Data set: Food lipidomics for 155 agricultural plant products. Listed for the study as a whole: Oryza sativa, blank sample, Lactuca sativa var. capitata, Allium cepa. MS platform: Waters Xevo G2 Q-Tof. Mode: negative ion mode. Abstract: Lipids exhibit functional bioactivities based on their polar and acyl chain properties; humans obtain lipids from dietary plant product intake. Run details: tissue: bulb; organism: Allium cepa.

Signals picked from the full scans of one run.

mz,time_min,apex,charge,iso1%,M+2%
153.8734,7.23,1.8e2,-,-,-
199.8045,7.24,4.3e2,-,-,-
187.9441,7.24,3.8e2,-,-,-
320.7184,7.24,3.3e2,-,-,-
615.5473,7.24,3.2e2,-,-,-
659.5558,7.24,2.2e2,-,-,-
1450.9688,7.25,2.3e2,-,-,-
150.0690,7.25,2.2e2,-,-,-
697.4731,7.25,5.0e2,-,-,-
695.4688,7.26,5.2e2,-,-,-
148.0486,7.26,3.2e2,-,-,-
148.0538,7.26,2.4e2,-,-,-
134.0347,7.26,1.8e2,-,-,-
322.7169,7.26,5.6e2,-,-,-
142.8804,7.26,2.8e2,-,-,-
318.7202,7.26,2.0e2,-,-,-
219.8473,7.27,5.4e2,-,-,-
159.9772,7.27,2.9e2,-,-,-
261.8895,7.27,2.1e2,-,-,-
672.4652,7.27,3.2e2,-,-,-
695.4579,7.28,4.2e2,-,-,-
255.8276,7.28,3.1e2,-,-,-
1090.8633,7.28,5.2e2,-,-,-
142.8836,7.28,2.9e2,-,-,-
870.6148,7.29,4.1e2,-,-,-
196.8795,7.29,2.1e2,-,-,-
870.6331,7.29,3.1e2,-,-,-
1470.9318,7.29,1.9e2,-,-,-
320.7146,7.29,3.3e2,-,-,-
670.4458,7.30,5.4e2,-,-,-
106.0430,7.30,3.1e2,-,-,-
692.4461,7.30,2.9e2,-,-,-
286.7489,7.30,2.4e2,-,-,-
139.0064,7.30,2.4e2,-,-,-
123.0583,7.30,2.1e2,-,-,-
144.9262,7.30,1.9e2,-,-,-
130.0438,7.31,3.0e2,-,-,-
694.4578,7.31,2.8e2,-,-,-
587.5046,7.31,2.0e2,-,-,-
793.4186,7.31,4.3e2,-,-,-
534.5407,7.31,3.8e2,-,-,-
660.5686,7.31,2.5e2,-,-,-
110.0425,7.31,1.8e2,-,-,-
219.8489,7.32,5.5e2,-,-,-
136.0496,7.32,4.4e2,-,-,-
694.4488,7.32,4.1e2,-,-,-
1091.8736,7.32,3.3e2,-,-,-
1156.8431,7.32,2.5e2,-,-,-
871.6364,7.32,2.4e2,-,-,-
533.5367,7.32,5.3e2,-,-,-
106.0399,7.32,4.4e2,-,-,-
507.5106,7.32,3.2e2,-,-,-
1451.0074,7.32,2.6e2,-,-,-
144.8814,7.33,4.9e2,-,-,-
599.4948,7.33,4.9e2,-,-,-
695.4739,7.33,3.9e2,-,-,-
134.0318,7.33,3.6e2,-,-,-
320.7201,7.33,3.5e2,-,-,-
697.4841,7.33,2.9e2,-,-,-
159.9786,7.34,3.2e2,-,-,-
1447.9667,7.34,6.0e2,1,134,-
1090.8623,7.34,6.5e2,-,-,-
825.4590,7.34,3.7e2,-,-,-
842.5918,7.34,3.1e2,-,-,-
1186.8217,7.34,1.9e2,-,-,-
127.0508,7.34,1.8e2,-,-,-
693.4525,7.35,6.0e2,-,-,-
671.4706,7.36,6.4e2,-,-,-
1450.9721,7.36,3.8e2,-,-,-
1076.8631,7.36,2.7e2,-,-,-
197.8122,7.36,6.5e2,-,-,-
199.8040,7.36,3.0e2,-,-,-
322.7154,7.36,2.7e2,-,-,-
1447.9478,7.37,5.0e2,-,-,-
320.7162,7.37,4.4e2,-,-,-
1449.9717,7.37,5.1e2,-,-,-
257.8140,7.37,3.9e2,-,-,-
221.8445,7.37,3.4e2,-,-,-
255.8246,7.37,2.7e2,-,-,-
789.3960,7.37,1.9e2,-,-,-
670.4556,7.38,6.0e2,-,-,-
219.8428,7.38,3.9e2,-,-,-
120.0602,7.38,2.2e2,-,-,-
124.0506,7.38,2.0e2,-,-,-
137.0306,7.39,2.5e2,-,-,-
116.9297,7.39,1.8e2,-,-,-
695.4734,7.39,5.9e2,-,-,-
261.8926,7.39,2.0e2,-,-,-
159.9740,7.39,1.9e2,-,-,-
691.4433,7.39,4.5e2,-,-,-
142.8830,7.40,3.6e2,-,-,-
148.0520,7.40,2.7e2,-,-,-
162.8403,7.40,2.0e2,-,-,-
106.0419,7.40,3.5e2,-,-,-
767.4103,7.40,2.6e2,-,-,-
697.4810,7.41,5.3e2,-,-,-
1067.8795,7.41,1.8e2,-,-,-
124.0532,7.42,2.1e2,-,-,-
696.4720,7.42,1.9e2,-,-,-
672.4761,7.42,2.9e2,-,-,-
